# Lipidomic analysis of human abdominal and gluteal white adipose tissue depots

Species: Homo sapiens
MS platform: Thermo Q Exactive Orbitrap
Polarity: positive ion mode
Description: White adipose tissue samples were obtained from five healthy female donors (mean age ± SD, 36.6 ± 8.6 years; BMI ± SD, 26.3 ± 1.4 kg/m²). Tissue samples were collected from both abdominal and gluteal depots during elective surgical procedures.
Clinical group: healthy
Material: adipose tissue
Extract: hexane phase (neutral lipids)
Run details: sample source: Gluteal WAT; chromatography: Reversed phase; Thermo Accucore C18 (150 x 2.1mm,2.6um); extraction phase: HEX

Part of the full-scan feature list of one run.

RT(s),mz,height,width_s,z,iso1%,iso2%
761,769.597,4.5e5,29,1,48,-
761,529.463,4.2e5,13,-,-,-
761,624.558,3.7e5,13,1,46,-
761,629.513,3.1e5,13,-,-,-
761,605.586,2.1e5,11,-,-,-
761,324.218,1.3e5,174,-,-,-
761,644.495,8.7e4,139,-,-,-
761,785.570,8.5e4,13,-,-,-
763,678.568,1.8e6,24,1,44,-
763,683.524,1.3e6,21,1,41,11
763,922.293,1.2e6,11,1,85,74
763,699.498,3.6e5,19,1,46,-
763,568.429,3.3e5,13,-,-,-
763,759.553,8.5e4,16,-,-,-
766,673.482,6.5e5,13,1,45,-
766,680.583,5.9e5,13,1,43,-
766,603.498,5.1e5,13,1,39,-
766,738.626,4.7e5,29,1,48,-
766,598.542,3.8e5,13,1,40,-
766,743.581,3.6e5,21,1,55,-
766,706.597,2.6e5,27,1,47,-
766,479.263,8.2e4,29,-,-,-
766,623.454,6.4e4,21,-,-,-
769,644.563,4.9e5,19,1,45,-
769,649.518,3.3e5,16,1,44,-
769,717.565,1.3e5,21,-,-,-
769,442.302,1.1e5,166,-,-,-
769,665.493,9.7e4,11,-,-,-
769,700.575,8.8e4,16,-,-,-
771,795.612,3.0e5,21,1,52,-
771,712.610,2.2e5,32,1,42,-
774,790.657,4.9e5,21,1,55,-
774,577.481,2.1e5,11,-,-,-
774,641.839,1.0e5,158,-,-,-
774,900.804,7.6e4,59,-,-,-
774,709.826,7.5e4,56,-,-,-
774,836.735,7.1e4,29,-,-,-
777,704.583,1.6e6,21,1,43,-
777,709.540,6.9e5,21,1,52,-
777,764.641,5.2e5,35,1,52,-
